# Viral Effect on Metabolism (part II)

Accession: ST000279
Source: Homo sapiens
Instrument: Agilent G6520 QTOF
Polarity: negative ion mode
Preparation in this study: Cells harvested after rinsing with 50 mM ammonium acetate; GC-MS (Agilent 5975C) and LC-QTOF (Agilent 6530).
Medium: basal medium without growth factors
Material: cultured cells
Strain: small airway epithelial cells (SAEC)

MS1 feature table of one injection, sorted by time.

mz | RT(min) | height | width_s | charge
176.981 | 0.12 | 8.2e2 | 29 | -
116.998 | 0.17 | 8.6e2 | 6 | -
291.104 | 0.19 | 9.2e2 | 8 | -
194.986 | 0.20 | 9.1e2 | 20 | -
1031.981 | 0.20 | 8.0e2 | 34 | -
129.090 | 0.22 | 1.0e3 | 10 | -
265.148 | 0.24 | 1.4e3 | 23 | -
291.100 | 0.25 | 1.2e3 | 19 | -
132.995 | 0.29 | 9.7e2 | 18 | -
312.984 | 0.30 | 9.3e2 | 18 | -
116.998 | 0.30 | 8.7e2 | 6 | -
312.990 | 0.34 | 1.0e3 | 8 | -
194.905 | 0.34 | 9.6e2 | 15 | -
208.933 | 0.39 | 1.6e3 | 10 | -
194.055 | 0.39 | 9.1e2 | 22 | -
269.246 | 0.42 | 1.5e3 | 18 | -
1036.032 | 0.42 | 7.7e2 | 30 | -
263.100 | 0.44 | 7.6e2 | 14 | -
257.239 | 0.44 | 7.6e2 | 27 | -
288.906 | 0.47 | 8.7e2 | 6 | -
234.998 | 0.47 | 8.4e2 | 32 | -
447.271 | 0.49 | 1.0e3 | 46 | -
269.044 | 0.49 | 8.8e2 | 16 | -
186.974 | 0.49 | 8.2e2 | 20 | -
315.251 | 0.49 | 7.8e2 | 20 | -
352.038 | 0.54 | 8.3e2 | 24 | -
262.074 | 0.55 | 1.0e3 | 14 | -
186.974 | 0.55 | 9.8e2 | 74 | -
244.988 | 0.55 | 8.9e2 | 28 | -
388.812 | 0.55 | 7.7e2 | 19 | -
210.924 | 0.57 | 1.1e3 | 24 | -
255.027 | 0.59 | 1.6e3 | 19 | -
291.105 | 0.59 | 8.5e2 | 6 | -
155.946 | 0.60 | 1.0e3 | 36 | -
257.045 | 0.60 | 9.1e2 | 28 | -
351.095 | 0.62 | 1.1e3 | 50 | -
156.948 | 0.62 | 1.0e3 | 11 | -
176.984 | 0.62 | 8.4e2 | 10 | -
269.247 | 0.64 | 1.4e3 | 70 | -
248.049 | 0.64 | 1.0e3 | 8 | -
432.264 | 0.64 | 7.8e2 | 37 | -
407.274 | 0.65 | 7.7e2 | 7 | -
288.906 | 0.69 | 7.9e2 | 10 | -
176.981 | 0.70 | 8.9e2 | 22 | -
257.237 | 0.70 | 8.0e2 | 13 | -
691.976 | 0.70 | 7.9e2 | 63 | -
291.100 | 0.72 | 9.8e2 | 6 | -
336.897 | 0.72 | 7.9e2 | 79 | -
127.000 | 0.72 | 7.9e2 | 11 | -
365.265 | 0.74 | 1.4e3 | 93 | -
339.202 | 0.74 | 9.0e2 | 9 | -
132.995 | 0.75 | 1.0e3 | 11 | -
345.088 | 0.75 | 9.9e2 | 76 | -
286.911 | 0.77 | 1.6e3 | 40 | -
255.029 | 0.77 | 1.5e3 | 11 | -
194.938 | 0.77 | 1.1e3 | 11 | -
271.007 | 0.77 | 9.8e2 | 11 | -
185.154 | 0.77 | 9.7e2 | 91 | -
116.998 | 0.77 | 8.0e2 | 24 | -
347.013 | 0.79 | 9.4e2 | 16 | -
257.240 | 0.79 | 9.3e2 | 25 | -
388.814 | 0.80 | 8.7e2 | 33 | -
269.043 | 0.82 | 1.4e3 | 26 | -
344.990 | 0.82 | 9.8e2 | 34 | -
132.998 | 0.82 | 8.8e2 | 8 | -
263.101 | 0.82 | 8.1e2 | 18 | -
228.204 | 0.84 | 8.6e2 | 25 | -
194.985 | 0.85 | 1.3e3 | 29 | -
286.046 | 0.87 | 8.0e2 | 7 | -
354.852 | 0.89 | 9.3e2 | 57 | -
352.035 | 0.89 | 8.6e2 | 12 | -
419.239 | 0.90 | 8.1e2 | 29 | -
119.136 | 0.94 | 1.5e3 | 8 | -
347.012 | 0.94 | 1.1e3 | 34 | -
432.261 | 0.94 | 8.0e2 | 30 | -
291.103 | 0.95 | 1.0e3 | 21 | -
119.976 | 0.95 | 7.8e2 | 69 | -
344.983 | 0.97 | 1.1e3 | 20 | -
155.947 | 0.97 | 9.1e2 | 33 | -
287.101 | 0.99 | 1.0e3 | 25 | -
339.197 | 0.99 | 9.4e2 | 20 | -
234.047 | 1.04 | 1.2e3 | 91 | -
194.056 | 1.04 | 1.0e3 | 70 | -
265.027 | 1.04 | 9.9e2 | 15 | -
212.073 | 1.05 | 9.9e2 | 70 | -
271.007 | 1.09 | 1.1e3 | 10 | -
286.044 | 1.09 | 7.6e2 | 18 | -
386.817 | 1.10 | 1.0e3 | 42 | -
444.972 | 1.14 | 1.4e3 | 51 | -
127.002 | 1.15 | 7.7e2 | 55 | -
291.099 | 1.17 | 9.7e2 | 4 | -
156.950 | 1.17 | 9.2e2 | 14 | -
380.972 | 1.20 | 1.5e3 | 7 | -
419.236 | 1.20 | 9.2e2 | 26 | -
138.020 | 1.20 | 9.1e2 | 51 | -
208.934 | 1.24 | 1.7e3 | 82 | -
194.938 | 1.24 | 1.4e3 | 34 | -
119.135 | 1.24 | 1.3e3 | 6 | -
194.987 | 1.24 | 1.2e3 | 42 | -
213.185 | 1.24 | 7.6e2 | 21 | -
265.031 | 1.25 | 9.0e2 | 11 | -
288.909 | 1.25 | 8.1e2 | 15 | -
315.253 | 1.25 | 7.6e2 | 22 | -
262.074 | 1.27 | 1.3e3 | 45 | -
414.254 | 1.27 | 8.4e2 | 7 | -
341.027 | 1.29 | 1.2e3 | 96 | -
325.182 | 1.29 | 1.1e3 | 10 | -
334.142 | 1.29 | 9.2e2 | 66 | -
844.946 | 1.30 | 1.7e3 | 81 | -
194.934 | 1.30 | 1.2e3 | 8 | -
307.013 | 1.30 | 1.2e3 | 61 | -
352.033 | 1.30 | 7.7e2 | 24 | -
447.269 | 1.32 | 1.0e3 | 24 | -
388.816 | 1.34 | 8.5e2 | 28 | -
365.110 | 1.37 | 1.0e3 | 34 | -
257.046 | 1.37 | 7.6e2 | 14 | -
271.017 | 1.40 | 1.1e3 | 6 | -
581.368 | 1.40 | 8.3e2 | 20 | -
430.973 | 1.42 | 1.5e3 | 36 | -
287.102 | 1.42 | 7.9e2 | 7 | -
119.135 | 1.44 | 1.4e3 | 13 | -
174.959 | 1.44 | 1.1e3 | 20 | -
347.010 | 1.44 | 1.0e3 | 6 | -
276.048 | 1.44 | 8.3e2 | 14 | -
183.004 | 1.45 | 9.1e2 | 8 | -
205.056 | 1.47 | 1.4e3 | 8 | -
580.965 | 1.47 | 7.6e2 | 42 | -
261.057 | 1.49 | 1.6e3 | 50 | -
255.027 | 1.50 | 1.5e3 | 61 | -
210.924 | 1.52 | 1.3e3 | 37 | -
354.852 | 1.52 | 9.8e2 | 21 | -
265.026 | 1.52 | 9.8e2 | 16 | -
365.107 | 1.52 | 7.7e2 | 5 | -
244.984 | 1.52 | 7.6e2 | 36 | -
116.999 | 1.54 | 9.0e2 | 37 | -
351.093 | 1.55 | 1.4e3 | 45 | -
249.974 | 1.55 | 8.2e2 | 11 | -
265.148 | 1.57 | 1.2e3 | 68 | -
285.267 | 1.57 | 8.0e2 | 19 | -
956.976 | 1.59 | 1.0e3 | 21 | -
388.811 | 1.59 | 9.8e2 | 20 | -
627.555 | 1.59 | 8.6e2 | 7 | -
156.953 | 1.59 | 8.5e2 | 7 | -
215.036 | 1.60 | 1.6e3 | 58 | -
599.524 | 1.60 | 1.4e3 | 7 | 1
347.013 | 1.60 | 1.0e3 | 11 | -
563.550 | 1.60 | 9.7e2 | 9 | 1
571.497 | 1.60 | 9.3e2 | 6 | -
158.126 | 1.62 | 9.5e2 | 10 | -
287.102 | 1.62 | 8.6e2 | 15 | -
262.071 | 1.62 | 8.6e2 | 9 | -
308.296 | 1.64 | 1.2e3 | 7 | -
205.160 | 1.64 | 1.1e3 | 8 | -
402.314 | 1.64 | 1.1e3 | 6 | -
350.306 | 1.64 | 9.9e2 | 5 | -
428.342 | 1.65 | 1.2e3 | 4 | -
969.001 | 1.65 | 1.2e3 | 74 | -
419.239 | 1.65 | 9.3e2 | 11 | -
271.010 | 1.65 | 9.2e2 | 4 | -
417.318 | 1.65 | 8.6e2 | 6 | -
444.971 | 1.67 | 1.3e3 | 13 | -
361.191 | 1.72 | 1.5e3 | 11 | -
809.450 | 1.72 | 1.0e3 | 6 | -
594.320 | 1.72 | 8.7e2 | 14 | -
625.389 | 1.74 | 1.7e3 | 17 | -
505.275 | 1.74 | 1.2e3 | 5 | -
289.113 | 1.74 | 1.2e3 | 9 | -
350.109 | 1.74 | 1.2e3 | 14 | -
464.278 | 1.74 | 1.1e3 | 9 | -
688.384 | 1.74 | 1.1e3 | 9 | -
588.340 | 1.74 | 1.0e3 | 11 | -
527.281 | 1.74 | 1.0e3 | 7 | -
563.344 | 1.74 | 9.3e2 | 10 | -
646.333 | 1.74 | 9.1e2 | 9 | -
555.297 | 1.74 | 9.0e2 | 8 | -
631.347 | 1.74 | 8.9e2 | 12 | -
801.449 | 1.74 | 8.9e2 | 5 | -
606.341 | 1.74 | 8.8e2 | 10 | -
597.365 | 1.74 | 8.0e2 | 8 | -
576.292 | 1.74 | 8.0e2 | 7 | -
484.239 | 1.74 | 7.7e2 | 4 | -
677.360 | 1.74 | 7.6e2 | 6 | -
689.365 | 1.75 | 1.5e3 | 5 | -
430.250 | 1.75 | 1.4e3 | 9 | -
574.312 | 1.75 | 1.3e3 | 12 | -
662.367 | 1.75 | 1.3e3 | 14 | -
545.291 | 1.75 | 1.1e3 | 5 | -
619.342 | 1.75 | 1.1e3 | 13 | -
645.348 | 1.75 | 1.1e3 | 9 | -
566.318 | 1.75 | 1.1e3 | 7 | -
201.024 | 1.75 | 9.8e2 | 13 | -
548.277 | 1.75 | 9.3e2 | 10 | -
393.157 | 1.75 | 9.2e2 | 4 | -
415.162 | 1.75 | 9.2e2 | 10 | -
312.987 | 1.75 | 9.1e2 | 15 | -
559.306 | 1.75 | 9.1e2 | 7 | -
306.151 | 1.75 | 9.0e2 | 10 | -
454.246 | 1.75 | 8.5e2 | 9 | -
758.426 | 1.75 | 8.3e2 | 18 | -
542.289 | 1.75 | 8.3e2 | 7 | -
